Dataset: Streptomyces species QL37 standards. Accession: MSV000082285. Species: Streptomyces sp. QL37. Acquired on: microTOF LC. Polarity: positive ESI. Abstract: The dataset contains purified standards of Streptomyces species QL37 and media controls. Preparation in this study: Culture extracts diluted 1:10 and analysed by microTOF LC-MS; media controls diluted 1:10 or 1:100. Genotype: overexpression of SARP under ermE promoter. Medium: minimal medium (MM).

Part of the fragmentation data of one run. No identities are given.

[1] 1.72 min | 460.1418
293.084: 0.06
307.094: 0.10
309.079: 0.07
321.083: 0.06
399.106: 0.06
400.106: 0.08
401.116: 0.05
416.113: 0.11
417.129: 0.07
441.129: 0.05
442.135: 0.09
443.140: 0.05
458.125: 1.00
460.140: 1.00

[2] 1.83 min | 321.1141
163.039: 1.00
224.083: 0.20
225.055: 0.49
233.097: 0.30
237.090: 0.49
247.080: 0.41
261.087: 0.44
264.077: 0.24
265.087: 0.86
277.092: 0.21
279.104: 0.75
283.098: 0.48
293.126: 0.33
303.105: 0.34

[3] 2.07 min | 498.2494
100.073: 1.00
119.084: 0.77
121.063: 0.63
131.081: 0.51
135.077: 0.41
143.083: 0.43
147.082: 0.46
159.084: 0.46
187.077: 0.40
211.103: 0.38
223.117: 0.43
293.088: 0.54
353.101: 0.46
495.167: 0.44

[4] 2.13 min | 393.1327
253.084: 0.21
264.083: 0.24
265.089: 0.75
266.097: 0.29
281.082: 1.00
282.088: 0.34
293.086: 0.28
305.094: 0.22
307.103: 0.21
311.094: 0.24
333.077: 0.44
351.088: 0.53
390.170: 0.56
391.175: 0.21

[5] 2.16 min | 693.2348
239.072: 0.28
240.076: 0.08
251.108: 0.17
261.092: 0.12
275.108: 0.09
278.097: 0.10
279.103: 0.46
293.118: 0.37
294.120: 0.07
297.113: 0.35
303.104: 0.07
321.113: 0.10
339.125: 1.00
340.127: 0.19

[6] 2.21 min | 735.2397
262.099: 0.05
263.104: 0.03
277.121: 0.06
281.118: 0.07
305.118: 0.10
306.119: 0.02
323.118: 0.03
361.105: 0.04
377.099: 1.00
378.103: 0.43
379.113: 0.80
380.118: 0.18
381.117: 0.02

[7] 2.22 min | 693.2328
239.072: 0.31
251.106: 0.18
261.092: 0.13
275.104: 0.11
277.093: 0.14
278.094: 0.13
279.096: 0.36
293.116: 0.38
297.112: 0.40
319.096: 0.16
321.112: 0.13
337.108: 0.14
339.124: 1.00
340.126: 0.24

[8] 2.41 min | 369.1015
177.055: 0.28
239.071: 0.76
240.069: 0.12
243.068: 0.24
263.072: 0.29
267.068: 0.33
279.112: 0.17
291.075: 0.16
307.106: 0.18
308.102: 0.17
309.081: 0.16
311.087: 0.17
335.094: 0.48
353.101: 1.00

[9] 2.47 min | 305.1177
229.100: 0.31
232.089: 0.47
245.092: 0.52
257.096: 0.36
258.105: 0.29
260.081: 0.67
261.094: 0.38
273.079: 0.36
274.091: 0.32
286.092: 0.29
287.096: 0.30
288.079: 1.00
289.112: 0.58
303.105: 1.00

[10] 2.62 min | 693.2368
253.084: 0.25
261.079: 0.72
265.088: 0.20
291.101: 0.31
295.098: 0.46
319.098: 1.00
320.100: 0.23
321.112: 0.23
337.109: 0.85
338.113: 0.20
339.127: 0.40
353.194: 0.20
354.134: 0.53
355.126: 0.68

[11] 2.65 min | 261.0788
163.026: 0.03
171.032: 0.02
184.036: 0.04
187.078: 0.04
193.055: 0.02
215.068: 0.05
217.047: 0.03
228.044: 0.12
229.054: 0.03
241.053: 0.03
243.069: 1.00
244.071: 0.16
245.062: 0.03
261.079: 0.48

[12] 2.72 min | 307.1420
218.076: 0.08
233.097: 0.17
248.087: 0.11
261.094: 0.46
262.095: 0.09
263.088: 0.09
265.088: 1.00
266.091: 0.16
274.103: 0.07
279.106: 0.11
287.109: 0.08
289.095: 0.43
290.102: 0.12
292.087: 0.10

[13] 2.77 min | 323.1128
237.090: 0.37
260.084: 0.36
261.092: 0.36
262.101: 0.53
263.078: 0.81
264.081: 0.62
265.074: 0.37
277.119: 0.40
279.104: 0.46
281.116: 0.31
290.096: 0.35
303.105: 0.54
305.115: 0.52
307.101: 1.00

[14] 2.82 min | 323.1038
224.084: 0.43
237.093: 0.38
246.104: 0.28
247.082: 0.26
248.086: 0.46
262.101: 0.74
263.105: 0.56
275.076: 0.32
276.083: 0.22
277.122: 1.00
280.112: 0.34
281.121: 0.65
290.096: 0.85
305.120: 0.57

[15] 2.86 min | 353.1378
163.038: 0.67
225.089: 0.32
253.085: 1.00
263.103: 0.32
279.091: 0.21
295.095: 0.25
304.106: 0.37
306.122: 0.56
307.102: 0.25
319.100: 0.23
322.117: 0.21
323.095: 0.43
335.096: 0.38
337.112: 0.44

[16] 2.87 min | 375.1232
225.094: 0.05
253.086: 0.25
276.083: 0.05
278.094: 0.05
291.102: 1.00
292.105: 0.19
298.099: 0.05
314.096: 0.07
319.095: 0.05
325.086: 0.05
326.097: 0.07
330.093: 0.05
340.111: 0.05
342.089: 0.18

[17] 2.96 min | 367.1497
243.070: 1.00
253.088: 0.28
269.084: 0.26
277.085: 0.29
279.074: 0.36
291.101: 0.24
293.084: 0.22
295.097: 0.25
306.100: 0.26
307.095: 0.98
309.080: 0.57
325.142: 0.26
337.110: 0.46
349.132: 0.42

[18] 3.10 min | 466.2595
131.082: 0.24
143.085: 0.29
145.068: 0.34
157.103: 0.25
171.111: 0.27
183.107: 0.20
193.099: 0.22
225.128: 0.33
279.104: 0.21
291.105: 0.41
366.130: 0.22
422.198: 1.00
423.197: 0.21
466.265: 0.33

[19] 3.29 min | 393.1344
173.057: 0.23
174.069: 0.29
201.053: 0.25
291.103: 1.00
292.106: 0.26
298.102: 0.26
303.106: 0.25
304.097: 0.20
314.096: 0.37
315.100: 0.16
317.098: 0.19
319.094: 0.29
329.121: 0.34
357.111: 0.42

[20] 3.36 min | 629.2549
248.085: 0.19
249.091: 0.13
262.101: 0.16
263.107: 0.34
264.111: 0.12
277.121: 0.15
281.123: 0.09
287.108: 0.25
288.115: 0.22
289.122: 0.07
291.102: 0.10
305.120: 0.39
306.125: 1.00
307.131: 0.24

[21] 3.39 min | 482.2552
105.068: 0.18
131.086: 0.15
133.067: 0.15
135.079: 0.13
143.082: 0.14
145.072: 0.19
239.140: 0.13
259.110: 0.14
263.130: 0.13
265.124: 0.13
291.102: 0.41
303.103: 0.24
464.249: 0.15
482.254: 1.00

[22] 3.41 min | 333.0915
231.078: 0.15
248.087: 0.14
259.080: 0.13
276.078: 0.25
277.091: 0.12
287.069: 0.22
288.086: 0.13
291.103: 1.00
292.092: 0.25
305.091: 0.12
307.095: 0.14
317.076: 0.15
319.096: 0.15
320.070: 0.36

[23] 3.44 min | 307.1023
248.081: 0.10
249.093: 0.13
261.092: 0.22
262.096: 0.13
263.077: 0.28
264.081: 0.91
265.087: 1.00
266.086: 0.19
274.102: 0.17
279.108: 0.11
289.102: 0.32
290.105: 0.17
292.080: 0.10
307.107: 0.65

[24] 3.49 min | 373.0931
203.033: 0.03
276.078: 0.04
291.103: 1.00
292.104: 0.09
309.076: 0.10
314.095: 0.05
315.098: 0.03
325.085: 0.04
326.093: 0.06
329.110: 0.03
330.092: 0.03
340.111: 0.05
342.089: 0.18
357.115: 0.03

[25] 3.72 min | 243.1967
159.081: 0.09
164.025: 0.07
169.063: 0.22
184.032: 0.10
187.075: 0.10
197.059: 0.30
200.048: 0.42
201.055: 0.13
215.067: 0.31
225.054: 0.31
226.058: 0.11
228.041: 1.00
229.046: 0.21
241.057: 0.10

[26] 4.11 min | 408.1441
160.040: 0.07
291.104: 0.07
292.102: 0.02
316.096: 0.02
319.083: 0.18
320.083: 0.05
334.109: 1.00
335.112: 0.19
336.111: 0.04
408.147: 0.09

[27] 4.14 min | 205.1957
91.049: 0.15
93.067: 0.30
95.083: 0.15
96.088: 0.04
105.065: 0.06
107.083: 0.56
108.088: 0.06
109.099: 0.14
121.099: 0.12
123.115: 1.00
124.119: 0.07
135.115: 0.47
136.119: 0.04
149.131: 0.04

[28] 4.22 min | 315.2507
202.077: 0.04
245.098: 0.07
247.076: 0.05
248.083: 0.07
259.073: 0.04
261.090: 0.04
273.091: 0.19
275.074: 0.07
276.078: 0.19
287.069: 0.05
289.077: 0.05
291.102: 0.13
301.089: 0.13
304.074: 1.00

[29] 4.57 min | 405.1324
260.074: 0.12
279.102: 0.15
291.096: 0.33
294.238: 0.11
303.096: 0.12
306.092: 0.14
307.088: 0.10
316.098: 0.11
327.068: 0.12
334.074: 0.11
341.080: 1.00
342.086: 0.27
381.103: 0.14
396.117: 0.11

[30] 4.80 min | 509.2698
303.102: 0.23
304.109: 0.70
321.109: 0.09
339.290: 0.47
379.139: 0.12
396.135: 0.09
397.142: 0.50
398.139: 0.20
438.187: 0.11
452.195: 0.35
453.206: 0.91
454.206: 0.39
507.329: 0.11
509.268: 1.00

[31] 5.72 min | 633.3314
279.105: 0.05
290.098: 0.05
291.104: 0.10
292.107: 0.07
293.128: 0.05
339.126: 0.06
343.092: 0.06
361.105: 0.14
535.293: 0.11
588.157: 0.05
603.168: 0.08
604.163: 0.06
631.371: 0.12
633.333: 1.00

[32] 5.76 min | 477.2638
279.106: 0.65
286.192: 0.43
291.102: 1.00
292.108: 0.32
293.116: 0.29
303.101: 0.39
304.110: 0.20
320.109: 0.25
321.112: 0.41
329.112: 0.21
347.127: 0.19
459.254: 0.22
460.263: 0.21
475.197: 0.20

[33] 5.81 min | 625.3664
167.069: 0.11
307.074: 0.11
363.136: 0.71
364.140: 0.13
419.199: 0.30
457.177: 0.14
513.243: 1.00
514.245: 0.29
540.008: 0.13
569.305: 0.41
570.307: 0.17
622.032: 0.87
623.033: 0.20
625.372: 0.09

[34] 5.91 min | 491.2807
121.067: 0.26
185.065: 0.24
187.078: 0.17
279.101: 0.52
291.101: 1.00
293.119: 0.16
300.204: 0.19
301.209: 0.14
303.103: 0.20
304.106: 0.17
320.108: 0.15
321.112: 0.41
323.097: 0.15
473.270: 0.17

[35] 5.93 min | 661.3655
275.127: 0.03
293.146: 0.03
303.100: 0.05
313.263: 0.03
343.095: 0.05
380.158: 0.08
398.173: 0.03
402.130: 0.06
523.470: 0.07
535.302: 0.06
658.373: 0.16
659.103: 0.03
659.380: 0.14
661.364: 1.00

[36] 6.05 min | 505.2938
121.064: 0.16
187.073: 0.15
279.103: 0.62
280.107: 0.12
291.101: 1.00
292.106: 0.28
293.118: 0.19
303.101: 0.30
314.223: 0.34
315.229: 0.19
320.105: 0.31
321.114: 0.54
487.279: 0.30
503.278: 0.10

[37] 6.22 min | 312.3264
256.106: 0.07
271.264: 0.04
310.100: 0.24
310.307: 0.06
312.326: 1.00

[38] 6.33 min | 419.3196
109.096: 0.15
135.109: 0.05
149.023: 1.00
149.133: 0.11
150.031: 0.14
168.073: 0.06
181.090: 0.15
204.126: 0.07
219.210: 0.07
243.220: 0.07
259.219: 0.05
371.331: 0.12
417.318: 0.35
419.323: 0.75

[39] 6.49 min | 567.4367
109.101: 0.03
121.101: 0.04
149.059: 0.05
159.054: 0.07
281.299: 0.03
282.283: 0.26
283.269: 0.05
299.311: 0.04
309.318: 0.06
310.308: 0.23
311.308: 0.10
564.456: 0.04
565.378: 0.17
567.435: 1.00

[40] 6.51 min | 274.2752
213.251: 0.04
256.263: 0.09
274.274: 1.00

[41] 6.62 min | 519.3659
292.116: 0.02
309.127: 0.03
439.814: 0.02
479.305: 0.02
499.244: 0.02
515.351: 0.02
516.354: 0.09
517.382: 0.37
519.373: 1.00

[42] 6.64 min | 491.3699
265.093: 0.06
322.226: 0.07
426.124: 0.08
445.346: 0.06
447.371: 0.05
487.373: 0.21
488.383: 0.48
489.388: 1.00
491.377: 0.29

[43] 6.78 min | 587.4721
187.066: 0.05
256.125: 0.06
279.102: 0.09
291.112: 0.05
303.122: 0.05
335.179: 0.04
485.375: 0.08
518.461: 0.06
521.423: 0.17
543.334: 0.04
571.387: 0.06
584.442: 0.05
585.016: 0.04
585.450: 1.00

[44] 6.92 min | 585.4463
109.064: 0.02
121.095: 0.05
149.093: 0.04
165.089: 0.09
417.295: 0.05
418.296: 0.03
485.357: 0.20
486.365: 0.05
503.367: 0.07
531.368: 0.03
582.371: 0.04
582.881: 0.03
583.435: 0.06
585.447: 1.00

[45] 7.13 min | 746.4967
327.082: 0.05
383.140: 0.14
384.140: 0.03
439.203: 0.30
440.210: 0.07
495.266: 1.00
496.272: 0.33
497.262: 0.05
551.331: 0.66
552.335: 0.31
553.332: 0.06
607.394: 0.26
608.400: 0.15
663.465: 0.04

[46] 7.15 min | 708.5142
383.144: 0.15
384.138: 0.05
439.211: 0.26
440.203: 0.10
495.268: 1.00
496.271: 0.38
497.274: 0.04
551.336: 0.61
552.334: 0.29
553.337: 0.06
607.395: 0.36
608.394: 0.15
663.443: 0.08
664.448: 0.05

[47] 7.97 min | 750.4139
693.356: 0.06
694.359: 0.02
695.354: 0.02
709.387: 1.00
710.388: 0.52
711.387: 0.47
712.385: 0.14
747.008: 0.06
747.259: 0.09
747.506: 0.10
747.763: 0.06
748.007: 0.04

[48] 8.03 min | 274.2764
177.124: 0.04
256.262: 0.25
274.277: 1.00

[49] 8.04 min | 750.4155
693.357: 0.06
694.360: 0.03
695.360: 0.03
709.389: 1.00
710.388: 0.49
711.388: 0.49
712.389: 0.14
747.010: 0.03
747.262: 0.05
747.508: 0.07
747.764: 0.03

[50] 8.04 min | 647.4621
147.117: 0.08
197.068: 0.04
235.056: 0.04
291.117: 0.13
298.276: 0.03
329.185: 0.05
347.184: 0.24
385.217: 0.05
386.242: 0.04
403.241: 0.04
441.295: 0.14
442.296: 0.06
592.414: 0.03
647.459: 1.00

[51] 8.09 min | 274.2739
230.257: 0.04
254.242: 0.05
256.264: 0.12
257.267: 0.05
274.273: 1.00

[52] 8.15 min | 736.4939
186.118: 0.05
242.287: 0.04
271.925: 0.04
329.203: 0.04
560.858: 0.04
671.423: 0.05
699.775: 0.04
719.485: 0.04
725.481: 0.05
732.705: 0.04
732.982: 0.05
733.230: 0.07
733.497: 0.11
736.490: 1.00

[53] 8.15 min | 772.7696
433.282: 0.04
505.332: 0.04
642.926: 0.04
707.518: 0.08
769.012: 0.07
769.260: 0.04
769.509: 0.05
770.013: 0.06
770.196: 0.06
770.517: 0.07
770.716: 0.15
770.906: 0.11
771.120: 0.09
772.765: 1.00

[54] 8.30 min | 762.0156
525.334: 0.05
559.481: 0.07
567.081: 0.04
598.403: 0.04
633.916: 0.05
695.524: 0.39
696.514: 0.29
707.452: 0.04
749.070: 0.05
759.916: 0.06
760.171: 0.06
760.307: 0.05
760.503: 0.08
762.012: 1.00

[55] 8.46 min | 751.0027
372.902: 0.03
408.429: 0.04
446.272: 0.04
632.710: 0.04
709.388: 0.12
711.374: 0.07
714.229: 0.05
739.729: 0.03
740.839: 0.04
746.659: 0.04
748.169: 0.05
748.518: 0.09
748.668: 0.07
751.004: 1.00

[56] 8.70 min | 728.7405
395.250: 0.32
455.280: 0.30
470.292: 0.24
497.985: 0.47
661.516: 0.26
685.422: 1.00
686.427: 0.52
687.426: 0.32
692.453: 0.24
713.659: 0.49
715.449: 0.24
725.087: 0.32
725.252: 0.32
725.457: 0.36

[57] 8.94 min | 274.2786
254.251: 0.06
256.270: 0.13
274.279: 1.00
